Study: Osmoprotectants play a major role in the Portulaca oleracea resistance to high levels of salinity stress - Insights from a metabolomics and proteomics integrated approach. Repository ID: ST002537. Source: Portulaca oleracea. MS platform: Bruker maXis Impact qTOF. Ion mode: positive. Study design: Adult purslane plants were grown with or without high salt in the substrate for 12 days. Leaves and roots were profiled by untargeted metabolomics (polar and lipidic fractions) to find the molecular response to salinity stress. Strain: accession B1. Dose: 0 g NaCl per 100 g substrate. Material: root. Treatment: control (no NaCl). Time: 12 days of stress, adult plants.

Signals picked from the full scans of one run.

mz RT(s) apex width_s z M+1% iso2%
775.7 939 4.7e3 12 1 56 24
323.1 940 3.7e3 4 - - -
323.1 944 4.1e3 4 - - -
547.4 945 7.3e3 96 - - -
305.1 947 7.0e3 6 - - -
585.4 947 4.9e3 51 - - -
435.3 948 3.4e3 180 - - -
323.1 949 3.8e3 7 - - -
294.9 950 2.7e3 16 - - -
371.3 950 3.6e3 6 - - -
305.1 951 7.3e3 7 1 29 -
371.3 954 3.6e3 3 - - -
305.1 958 7.4e3 3 - - -
323.1 958 3.8e3 3 - - -
846.7 958 5.0e3 10 - - -
305.1 959 5.6e3 2 - - -
371.3 960 3.5e3 3 - - -
867.7 962 3.3e3 12 1 50 -
874.8 963 3.4e3 2 1 32 -
872.8 964 1.4e4 6 - - -
922.0 964 3.9e3 57 - - -
847.8 964 3.6e3 20 - - -
846.8 967 5.6e3 10 - - -
371.3 967 3.9e3 5 - - -
893.7 967 8.2e3 13 - - -
872.8 968 2.0e4 6 1 59 23
877.7 968 6.0e3 11 1 58 29
894.7 969 5.6e3 12 1 53 -
323.1 969 3.6e3 8 - - -
409.4 970 2.6e3 2 - - -
585.4 970 4.3e3 15 - - -
323.1 971 3.8e3 12 - - -
409.4 971 2.6e3 3 - - -
289.2 972 2.7e3 33 - - -
622.0 973 3.2e3 165 - - -
371.3 973 4.3e3 4 - - -
305.1 975 5.3e3 2 - - -
899.8 977 3.0e3 25 - - -
834.8 977 2.6e3 19 - - -
371.3 977 4.4e3 3 - - -
429.2 979 2.8e3 72 - - -
371.3 982 3.8e3 4 - - -
371.3 984 3.8e3 5 - - -
898.8 986 4.0e3 24 - - -
323.1 987 3.7e3 3 - - -
305.1 989 7.0e3 18 - - -
922.0 990 3.1e3 23 - - -
919.7 991 2.5e3 12 1 70 -
447.3 991 4.6e3 807 - - -
371.3 991 3.7e3 6 - - -
409.4 992 2.6e3 14 - - -
547.4 992 8.2e3 130 - - -
307.2 993 3.0e3 4 1 19 -
323.1 994 3.7e3 8 - - -
822.8 995 3.1e3 26 1 68 -
922.0 996 3.1e3 12 - - -
305.1 999 6.9e3 18 - - -
371.3 999 3.8e3 6 - - -
323.1 999 3.9e3 3 - - -
323.1 1002 3.4e3 4 - - -
782.8 1002 3.1e3 10 1 71 -
803.7 1004 2.7e3 9 - - -
853.7 1005 4.6e3 12 - - -
922.0 1005 2.8e3 3 - - -
850.8 1006 3.8e3 6 - - -
874.8 1006 3.1e3 5 - - -
869.7 1007 7.4e3 12 - - -
848.8 1009 1.5e4 12 1 57 19
854.7 1009 3.8e3 11 - - -
870.7 1010 4.9e3 12 - - -
371.3 1010 3.9e3 2 - - -
896.7 1010 2.8e3 13 - - -
323.1 1012 3.7e3 12 - - -
874.8 1015 7.4e3 9 1 69 -
895.7 1016 4.8e3 13 - - -
305.1 1018 6.4e3 3 - - -
371.3 1018 3.6e3 9 - - -
922.0 1018 3.0e3 8 - - -
323.1 1019 3.4e3 2 - - -
371.3 1021 3.3e3 2 - - -
323.1 1022 3.3e3 5 - - -
371.3 1025 3.3e3 3 - - -
900.8 1029 4.2e3 9 - - -
323.1 1029 3.4e3 5 - - -
371.3 1029 4.1e3 3 - - -
901.8 1030 2.9e3 10 1 55 -
900.8 1033 4.5e3 8 1 69 28
323.1 1033 3.7e3 5 - - -
921.7 1033 2.8e3 12 1 68 -
371.3 1037 3.8e3 6 - - -
323.1 1037 3.0e3 4 - - -
305.1 1038 7.9e3 23 - - -
397.4 1040 3.3e3 6 - - -
323.1 1040 2.9e3 2 - - -
397.4 1044 4.7e3 4 - - -
305.1 1046 6.8e3 8 - - -
397.4 1046 5.5e3 2 - - -
922.0 1046 3.7e3 32 1 31 -
701.6 1046 2.7e3 10 - - -
371.2 1047 3.9e3 2 - - -
323.1 1048 3.8e3 9 - - -
701.6 1051 3.2e3 10 1 71 -
922.0 1052 2.7e3 2 - - -
398.4 1053 3.1e3 28 - - -
717.6 1053 4.5e3 26 1 46 -
696.7 1055 3.2e3 24 1 70 -
922.0 1055 3.1e3 6 - - -
397.4 1056 6.9e3 5 - - -
824.8 1056 3.2e3 24 - - -
371.3 1057 3.7e3 3 - - -
851.8 1058 3.8e3 13 - - -
397.4 1058 6.0e3 2 - - -
305.1 1059 7.1e3 11 - - -
323.1 1059 3.5e3 6 - - -
871.7 1060 3.2e3 14 - - -
850.8 1060 6.2e3 14 - - -
397.4 1060 5.6e3 3 - - -
922.0 1061 3.1e3 5 - - -
701.6 1061 2.6e3 7 - - -
371.3 1063 3.8e3 2 - - -
323.1 1064 3.4e3 3 - - -
429.2 1064 3.0e3 21 - - -
922.0 1065 3.4e3 2 - - -
305.1 1066 7.2e3 18 - - -
876.8 1067 6.1e3 24 - - -
371.3 1067 4.4e3 9 - - -
877.8 1068 4.1e3 24 - - -
897.7 1068 3.5e3 8 1 68 -
323.1 1069 3.8e3 5 - - -
922.0 1070 3.6e3 5 - - -
323.1 1071 3.5e3 4 - - -
902.8 1075 3.2e3 23 - - -
548.4 1076 3.6e3 312 - - -
429.2 1077 2.7e3 15 - - -
323.1 1078 4.4e3 6 - - -
897.7 1078 2.6e3 4 - - -
897.7 1079 2.6e3 4 - - -
323.1 1080 4.5e3 5 1 27 -
922.0 1080 4.1e3 23 1 23 -
585.4 1081 4.5e3 100 - - -
371.3 1082 4.2e3 2 - - -
338.3 1084 4.1e3 396 - - -
305.1 1085 6.7e3 7 - - -
371.3 1085 4.3e3 4 - - -
622.0 1085 4.0e3 99 - - -
323.1 1087 3.3e3 2 - - -
585.4 1088 4.6e3 24 - - -
323.1 1090 4.0e3 8 - - -
371.3 1090 4.8e3 9 1 38 -
307.2 1095 2.6e3 2 - - -
429.2 1098 3.1e3 19 - - -
371.3 1107 2.9e3 8 - - -
371.3 1113 2.7e3 10 - - -
622.0 1141 3.0e3 39 - - -
329.2 1153 2.6e3 15 - - -
371.3 1181 2.5e3 5 - - -
371.3 1194 3.2e3 5 - - -
294.9 1195 3.1e3 34 - - -
